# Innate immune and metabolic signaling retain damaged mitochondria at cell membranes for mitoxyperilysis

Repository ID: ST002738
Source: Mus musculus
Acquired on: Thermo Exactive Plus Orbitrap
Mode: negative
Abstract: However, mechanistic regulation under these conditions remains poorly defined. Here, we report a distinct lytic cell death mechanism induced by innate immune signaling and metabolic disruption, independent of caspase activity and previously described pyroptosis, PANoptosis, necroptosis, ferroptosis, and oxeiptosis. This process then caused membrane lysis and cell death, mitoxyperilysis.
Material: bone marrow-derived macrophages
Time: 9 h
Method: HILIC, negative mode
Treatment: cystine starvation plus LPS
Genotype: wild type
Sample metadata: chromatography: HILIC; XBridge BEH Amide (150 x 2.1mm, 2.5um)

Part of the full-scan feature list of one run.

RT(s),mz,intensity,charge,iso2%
317,808.517,5.8e5,-,-
317,88.004,4.8e5,-,-
317,845.560,4.8e5,-,-
317,204.067,4.3e5,-,-
317,832.514,3.5e5,-,-
317,97.066,3.3e5,-,-
317,325.184,2.8e5,-,-
317,135.945,2.6e5,-,-
317,162.056,2.0e5,-,-
317,82.954,2.0e5,-,-
317,281.059,1.3e5,-,-
317,80.965,9.9e4,-,-
319,72.993,4.9e5,-,-
319,117.929,4.3e5,-,-
319,61.018,4.3e5,-,-
319,114.038,4.1e5,-,-
319,807.506,4.0e5,-,-
319,202.108,3.6e5,-,-
319,192.067,2.8e5,-,-
319,762.523,2.7e5,-,-
319,374.175,2.6e5,-,-
319,311.168,2.3e5,-,-
319,805.490,1.8e5,-,-
319,265.148,1.4e5,-,-
319,134.866,1.1e5,-,-
319,96.960,1.0e5,-,-
321,117.056,9.1e5,-,-
321,732.484,4.2e5,1,-
321,341.197,2.8e5,-,-
321,117.019,1.6e5,-,-
321,818.595,1.1e5,-,-
321,138.020,8.2e4,-,-
321,211.059,8.2e4,-,-
321,179.038,7.7e4,-,-
321,213.186,7.0e4,-,-
321,139.004,6.5e4,-,-
321,182.046,5.8e4,-,-
324,134.047,3.4e5,-,-
324,119.017,2.5e5,-,-
324,132.868,1.9e5,-,-
324,134.865,1.4e5,-,-
324,139.975,1.4e5,-,-
324,233.028,1.2e5,-,-
324,134.895,9.6e4,-,-
324,118.969,8.6e4,-,-
324,282.252,8.3e4,-,-
324,241.217,8.1e4,-,-
324,742.541,7.8e4,-,-
324,231.064,6.7e4,-,-
324,253.217,6.4e4,-,-
326,89.024,9.2e5,-,-
326,155.002,4.4e5,-,-
326,303.233,2.6e5,-,-
326,116.972,2.3e5,-,-
326,124.988,1.8e5,-,-
326,143.082,9.8e4,-,-
326,191.108,5.8e4,-,-
326,716.526,3.8e4,-,-
326,166.014,3.7e4,-,-
328,337.236,1.1e5,1,-
328,305.023,6.9e4,-,-
328,387.026,3.6e4,-,-
328,379.252,3.2e4,-,-
331,151.040,4.3e5,1,-
331,215.051,2.5e5,-,-
331,233.004,1.3e5,-,-
331,98.025,1.1e5,-,-
331,223.020,9.6e4,-,-
331,233.043,8.4e4,-,-
331,365.267,7.3e4,-,-
331,289.087,6.6e4,-,-
331,307.077,6.2e4,-,-
331,233.103,6.0e4,-,-
331,147.946,4.0e4,-,-
331,465.304,4.0e4,-,-
331,107.050,3.9e4,-,-
331,179.092,3.6e4,-,-
331,326.187,3.5e4,-,-
331,197.049,3.4e4,-,-
331,127.001,3.2e4,-,-
331,239.092,3.1e4,-,-
331,315.007,3.0e4,-,-
333,300.039,2.2e5,-,-
333,211.022,9.9e4,-,-
333,281.028,7.3e4,-,-
333,136.991,7.2e4,-,-
333,297.153,5.1e4,-,-
336,143.991,1.9e5,-,-
336,61.982,3.4e4,-,-
338,273.127,1.5e5,2,-
338,127.897,5.3e4,-,-
338,126.905,5.0e4,-,-
338,212.979,4.4e4,-,-
338,136.863,4.2e4,-,-
341,123.902,3.1e5,-,-
341,125.900,1.6e5,-,-
341,168.989,1.3e5,-,-
341,125.899,9.9e4,-,-
341,186.978,3.5e4,-,-
343,197.043,2.3e5,-,-
